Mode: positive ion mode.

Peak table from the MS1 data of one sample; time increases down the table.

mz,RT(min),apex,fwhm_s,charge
380.209,2.26,4.5e3,2,-
303.411,2.26,4.0e3,2,-
404.548,2.26,4.0e3,2,3
586.341,2.26,2.2e4,2,2
480.258,2.26,1.2e4,2,2
403.877,2.26,1.1e4,2,1
532.285,2.26,9.6e3,2,-
390.214,2.26,8.3e3,2,-
536.801,2.26,7.0e3,2,-
285.622,2.26,6.7e3,2,-
461.247,2.26,5.4e3,2,-
550.491,2.26,4.1e3,2,-
332.217,2.26,3.8e3,2,-
558.030,2.26,3.8e3,2,-
229.155,2.27,2.4e4,2,-
142.976,2.27,2.2e4,24,-
270.191,2.27,4.4e3,4,-
364.715,2.27,3.8e3,3,-
476.757,2.27,1.0e4,2,2
373.722,2.27,5.2e3,2,2
318.177,2.28,7.3e3,2,3
553.952,2.28,6.1e3,2,3
462.225,2.28,4.8e3,2,-
308.687,2.28,4.2e3,2,2
290.171,2.28,7.1e3,2,-
555.794,2.28,6.2e3,2,2
383.561,2.28,4.2e3,2,-
359.658,2.29,1.1e4,3,2
207.113,2.29,4.6e3,3,-
446.261,2.29,2.2e4,3,1
500.923,2.29,1.2e4,2,3
503.618,2.29,6.4e3,2,3
240.111,2.29,5.4e3,2,-
235.106,2.29,4.7e3,2,-
424.251,2.29,4.6e3,3,3
136.062,2.30,1.3e4,2,-
392.706,2.30,1.1e4,2,2
392.957,2.30,8.8e3,2,-
262.133,2.30,6.2e3,3,-
464.269,2.30,6.0e3,2,-
320.079,2.30,4.9e3,3,-
378.219,2.30,3.9e3,2,2
627.303,2.30,3.8e3,2,-
592.511,2.30,9.8e3,3,-
561.817,2.30,9.7e3,2,-
561.567,2.30,8.4e3,2,2
571.056,2.30,7.9e3,2,2
588.819,2.30,7.6e3,2,2
544.058,2.30,7.4e3,2,-
543.806,2.30,6.6e3,2,-
330.201,2.30,6.5e3,3,-
239.149,2.30,6.3e3,3,-
592.311,2.30,6.0e3,2,-
725.070,2.30,5.6e3,2,-
230.141,2.30,5.2e3,3,-
598.310,2.30,4.1e3,2,-
375.187,2.31,1.2e4,3,1
571.306,2.31,8.6e3,2,-
592.708,2.31,7.3e3,3,-
592.306,2.31,6.8e3,3,-
570.809,2.31,6.3e3,2,-
588.562,2.31,5.0e3,2,2
230.138,2.31,4.6e3,4,-
592.910,2.31,4.6e3,2,-
740.383,2.31,4.5e3,2,-
761.405,2.31,3.8e3,2,-
569.320,2.31,1.5e4,2,-
569.069,2.31,1.3e4,2,2
758.422,2.31,5.5e3,2,3
578.808,2.31,3.9e3,2,-
551.561,2.32,8.6e3,2,-
551.308,2.32,6.9e3,2,2
279.092,2.32,6.8e3,5,-
334.140,2.32,5.9e3,2,-
463.247,2.32,4.5e3,2,-
734.739,2.32,4.5e3,2,3
346.221,2.32,8.6e3,2,-
348.176,2.33,2.7e4,2,1
369.216,2.33,7.0e3,2,-
521.281,2.33,4.4e3,2,-
243.184,2.33,1.8e4,2,2
160.076,2.33,1.3e4,2,-
680.357,2.33,9.0e3,6,1
217.080,2.33,6.2e3,3,-
302.079,2.33,5.7e3,2,-
438.582,2.33,4.6e3,2,3
781.398,2.33,4.1e3,3,-
702.339,2.33,3.9e3,2,-
249.059,2.33,3.8e3,2,-
142.065,2.34,2.9e4,2,-
130.065,2.34,2.6e4,2,1
586.300,2.34,1.6e4,2,2
243.044,2.34,1.5e4,2,-
447.132,2.34,1.4e4,2,-
306.039,2.34,1.2e4,2,-
586.044,2.34,9.6e3,2,2
373.002,2.34,8.0e3,2,-
365.183,2.34,7.4e3,2,-
91.054,2.34,6.7e3,2,-
341.012,2.34,6.3e3,2,-
470.331,2.34,6.3e3,2,-
244.165,2.34,5.8e3,2,-
273.071,2.34,5.0e3,2,-
781.384,2.34,4.7e3,2,3
261.143,2.34,2.4e4,2,-
389.203,2.34,1.2e4,2,1
284.068,2.34,8.7e3,3,-
692.366,2.34,6.3e3,2,-
329.197,2.34,4.6e3,3,-
414.907,2.35,1.1e4,2,3
831.490,2.35,4.3e3,2,-
346.689,2.35,4.1e3,2,-
435.727,2.35,4.1e3,1,-
875.457,2.35,4.1e3,2,-
187.068,2.35,3.8e3,2,-
318.167,2.35,7.1e3,3,-
434.242,2.35,5.9e3,2,-
708.864,2.35,4.9e3,3,-
290.486,2.35,4.8e3,2,3
325.518,2.36,1.5e4,2,3
708.356,2.36,1.3e4,2,2
566.894,2.36,1.2e4,2,-
487.773,2.36,1.1e4,2,2
708.109,2.36,9.2e3,2,2
567.089,2.36,8.2e3,3,-
566.689,2.36,8.1e3,2,-
326.184,2.36,5.4e3,2,-
574.478,2.36,5.3e3,2,-
520.747,2.36,5.3e3,2,-
654.338,2.36,4.6e3,3,-
590.310,2.36,4.6e3,2,2
574.280,2.37,3.9e3,2,-
396.174,2.37,3.8e3,2,-
734.301,2.37,2.7e4,2,1
386.630,2.37,2.7e4,2,2
543.316,2.37,7.1e3,2,1
378.640,2.37,4.7e3,2,-
373.704,2.37,4.1e3,2,-
367.655,2.37,3.9e3,2,-
441.331,2.38,7.7e3,2,-
557.788,2.38,6.8e3,2,-
558.036,2.38,5.5e3,2,-
376.173,2.38,7.4e3,3,-
718.040,2.38,5.7e3,2,3
557.538,2.38,4.7e3,2,-
263.101,2.38,4.5e3,3,-
332.182,2.39,1.1e4,3,-
682.041,2.39,7.7e3,2,3
304.187,2.39,4.8e3,2,-
235.106,2.39,4.7e3,3,-
475.498,2.39,4.2e3,2,-
314.171,2.39,4.2e3,2,-
418.229,2.39,3.8e3,2,-
358.208,2.39,1.2e4,2,3
534.291,2.39,1.2e4,2,3
400.971,2.39,7.8e3,2,-
507.269,2.39,4.1e3,3,2
561.538,2.40,6.7e3,2,-
456.236,2.40,6.7e3,2,2
690.277,2.40,4.9e3,2,-
448.749,2.40,4.7e3,2,-
364.613,2.40,4.4e3,2,-
507.518,2.40,3.8e3,2,-
459.242,2.40,8.6e3,2,2
692.045,2.40,8.2e3,2,3
618.817,2.40,7.2e3,2,-
873.510,2.40,7.1e3,2,-
304.492,2.40,5.8e3,2,3
618.558,2.40,5.0e3,3,2
448.258,2.41,7.6e3,3,-
561.286,2.41,7.2e3,2,2
257.975,2.41,4.8e3,3,-
360.682,2.41,9.6e3,2,-
590.301,2.41,7.7e3,2,-
480.570,2.41,6.9e3,3,-
360.933,2.41,6.8e3,2,-
521.281,2.41,5.9e3,3,-
480.912,2.41,5.0e3,2,-
590.051,2.41,3.8e3,2,2
390.188,2.42,1.9e4,2,-
442.558,2.42,1.4e4,2,3
437.569,2.42,8.3e3,2,-
132.102,2.42,7.6e3,2,-
655.847,2.42,5.4e3,2,2
329.694,2.42,5.0e3,2,2
622.073,2.42,4.4e3,2,-
616.781,2.42,4.0e3,2,-
368.226,2.42,3.9e3,2,-
676.340,2.42,2.0e4,2,-
362.192,2.42,1.5e4,2,-
676.084,2.42,1.3e4,2,2
622.318,2.42,6.4e3,3,-
273.955,2.42,5.8e3,5,-
372.176,2.42,4.7e3,1,-
685.822,2.42,4.6e3,2,-
244.117,2.42,4.4e3,2,-
548.862,2.42,3.9e3,2,-
718.305,2.43,1.2e4,3,1
378.631,2.43,1.1e4,2,2
530.290,2.43,7.9e3,2,3
293.698,2.43,7.2e3,2,2
487.258,2.43,6.9e3,3,2
676.839,2.43,6.4e3,3,-
572.284,2.43,6.2e3,2,-
487.506,2.43,5.5e3,2,-
416.287,2.43,5.2e3,1,-
397.971,2.43,4.9e3,2,-
231.169,2.43,4.2e3,2,-
389.546,2.43,4.1e3,2,-
332.695,2.43,4.0e3,2,-
288.169,2.43,7.1e3,3,-
475.917,2.43,5.5e3,2,3
429.720,2.43,5.0e3,2,-
429.473,2.43,4.9e3,2,-
505.276,2.43,4.5e3,2,-
283.175,2.44,1.7e4,2,-
686.316,2.44,1.1e4,2,-
527.786,2.44,8.0e3,2,-
362.637,2.44,7.7e3,2,-
466.773,2.44,4.4e3,2,2
126.991,2.44,4.1e3,17,-
155.154,2.45,1.5e4,2,-
372.461,2.45,1.3e4,2,2
496.277,2.45,1.3e4,1,3
372.713,2.45,1.2e4,1,2
359.233,2.45,4.4e3,3,-
517.302,2.45,4.1e3,2,-
404.222,2.45,7.3e3,2,-
605.324,2.45,6.6e3,2,2
359.226,2.45,5.3e3,3,-
237.002,2.45,4.8e3,3,-
414.242,2.46,4.4e3,3,2
328.702,2.46,4.2e3,3,2
301.120,2.46,5.7e3,3,-
257.975,2.46,5.1e3,3,-
244.657,2.46,4.8e3,2,-
506.267,2.47,2.8e4,2,2
506.520,2.47,2.5e4,2,2
434.877,2.47,1.2e4,2,3
405.417,2.47,1.1e4,2,-
674.687,2.47,7.7e3,3,3
651.808,2.47,6.9e3,2,2
516.006,2.47,5.9e3,2,2
447.524,2.47,5.3e3,2,3
413.008,2.47,4.0e3,2,-
412.806,2.47,3.8e3,2,-
405.821,2.47,3.7e3,2,-
687.327,2.48,1.0e4,3,2
470.721,2.48,9.1e3,2,-
471.215,2.48,9.1e3,3,-
405.220,2.48,8.6e3,2,-
405.617,2.48,6.5e3,3,-
515.755,2.48,6.4e3,2,2
461.251,2.48,5.5e3,3,3
458.555,2.48,2.0e4,2,3
333.879,2.48,1.1e4,2,3
500.311,2.48,6.2e3,2,2
471.536,2.48,5.7e3,2,-
118.122,2.48,4.8e3,4,-
430.886,2.48,4.8e3,3,-
424.899,2.49,1.6e4,2,3
477.559,2.49,8.7e3,2,-
494.622,2.49,8.5e3,2,3
415.260,2.49,5.1e3,2,2
361.126,2.49,4.8e3,2,2
683.299,2.49,4.4e3,2,-
384.773,2.49,9.1e3,2,2
371.221,2.49,5.4e3,3,-
636.837,2.49,4.7e3,2,2
351.208,2.49,3.7e3,2,-
467.268,2.50,1.6e4,2,3
520.241,2.50,1.6e4,3,3
522.289,2.50,1.3e4,2,2
412.243,2.50,8.4e3,4,3
174.022,2.50,6.2e3,2,-
779.855,2.50,5.9e3,3,2
430.228,2.50,5.2e3,2,2
771.870,2.50,4.5e3,3,-
350.703,2.50,4.0e3,2,-
268.660,2.50,1.6e4,2,-
760.881,2.50,1.1e4,3,2
465.235,2.50,7.7e3,2,-
460.240,2.50,7.5e3,2,-
514.920,2.50,4.2e3,1,-
438.914,2.51,8.4e3,2,3
177.951,2.51,5.3e3,3,-
344.179,2.51,8.4e3,2,-
279.092,2.51,6.9e3,11,-
198.941,2.52,2.0e4,1,-
188.918,2.52,1.2e4,1,-
231.908,2.52,1.1e4,13,-
273.955,2.52,1.0e4,8,-
151.035,2.52,8.3e3,47,-
216.951,2.52,4.6e3,2,-
585.373,2.52,6.5e3,2,-
413.760,2.52,3.8e3,2,-
784.341,2.53,9.4e3,2,2
402.415,2.53,5.8e3,2,-
393.427,2.53,4.8e3,2,-
380.225,2.53,4.8e3,2,-
620.292,2.53,3.9e3,2,2
392.927,2.53,2.8e4,2,-
393.176,2.53,1.4e4,2,-
517.909,2.53,1.0e4,2,3
535.882,2.53,9.1e3,2,-
776.358,2.53,5.9e3,2,2
452.914,2.53,5.6e3,2,3
617.321,2.53,5.5e3,2,-
118.065,2.53,5.5e3,3,-
388.684,2.53,4.9e3,2,2
766.871,2.53,4.8e3,2,-
417.243,2.53,4.8e3,3,1
388.934,2.53,4.5e3,2,-
490.542,2.53,4.3e3,1,-
530.893,2.53,3.9e3,1,-
529.795,2.53,3.8e3,1,-
594.802,2.54,1.0e4,2,2
472.792,2.54,5.9e3,2,2
488.281,2.54,5.6e3,3,-
437.754,2.54,4.3e3,2,2
448.742,2.54,4.3e3,2,-
453.979,2.54,7.5e3,2,-
453.729,2.54,7.3e3,2,-
166.086,2.54,5.5e3,2,-
405.221,2.54,4.9e3,2,-
452.250,2.54,4.7e3,2,-
454.238,2.54,4.2e3,3,-
560.259,2.55,7.8e3,2,3
820.899,2.55,5.7e3,2,2
424.169,2.55,5.7e3,2,-
130.158,2.55,5.3e3,3,-
452.495,2.55,4.9e3,2,-
322.709,2.55,3.9e3,3,-
327.199,2.56,2.3e4,2,-
344.227,2.56,1.5e4,2,-
446.261,2.56,4.9e3,2,-
365.156,2.56,4.3e3,2,-
366.164,2.56,6.8e3,2,-
481.217,2.56,6.2e3,2,2
396.174,2.56,5.3e3,2,-
637.305,2.57,5.1e3,2,3
464.848,2.57,5.1e3,2,-
373.282,2.57,4.8e3,2,-
519.248,2.57,4.1e3,2,-
547.760,2.57,7.9e3,2,2
218.974,2.57,3.9e3,5,-
463.910,2.58,1.1e4,2,3
372.219,2.58,9.2e3,3,2
118.122,2.58,4.6e3,3,-
236.070,2.58,3.8e3,3,-
358.198,2.58,1.6e4,1,-
472.289,2.58,6.7e3,3,-
491.757,2.59,6.4e3,2,-
386.732,2.59,3.8e3,2,-
147.036,2.59,3.7e3,18,-
246.170,2.59,1.4e4,2,-
459.990,2.59,1.3e4,2,2
583.282,2.59,1.3e4,2,2
612.981,2.59,8.1e3,2,-
564.313,2.59,6.1e3,1,-
257.975,2.59,5.1e3,8,-
401.840,2.59,4.8e3,1,-
792.072,2.60,1.3e4,3,3
460.236,2.60,1.0e4,2,-
627.997,2.60,8.5e3,3,-
627.830,2.60,8.4e3,3,3
771.075,2.60,7.3e3,3,-
572.302,2.60,4.7e3,2,3
753.193,2.60,4.6e3,2,-
538.427,2.60,4.4e3,3,-
628.327,2.60,4.4e3,2,-
627.660,2.60,4.1e3,2,-
538.568,2.60,4.0e3,2,-
599.785,2.60,3.9e3,2,-
679.215,2.60,2.5e4,2,-
678.926,2.60,1.9e4,2,-
792.079,2.60,1.8e4,3,-
679.354,2.60,1.7e4,3,-
834.747,2.60,1.6e4,2,-
715.498,2.60,1.6e4,2,-
660.772,2.60,1.3e4,2,-
791.913,2.60,1.3e4,2,3
660.916,2.60,1.2e4,2,-
770.567,2.60,1.1e4,2,3
660.634,2.60,1.0e4,2,-
452.729,2.60,9.6e3,3,2
594.308,2.60,9.3e3,3,-
594.438,2.60,9.0e3,2,-
670.783,2.60,8.5e3,2,1
661.059,2.60,8.4e3,2,-
771.067,2.60,7.7e3,3,-
594.187,2.60,7.4e3,2,2
578.302,2.60,6.8e3,1,2
453.730,2.60,6.3e3,3,-
791.744,2.60,5.6e3,2,-
950.485,2.60,5.6e3,2,-
456.235,2.60,5.4e3,1,-
578.183,2.60,5.3e3,2,-
621.951,2.60,5.3e3,2,-
578.558,2.60,5.0e3,2,-
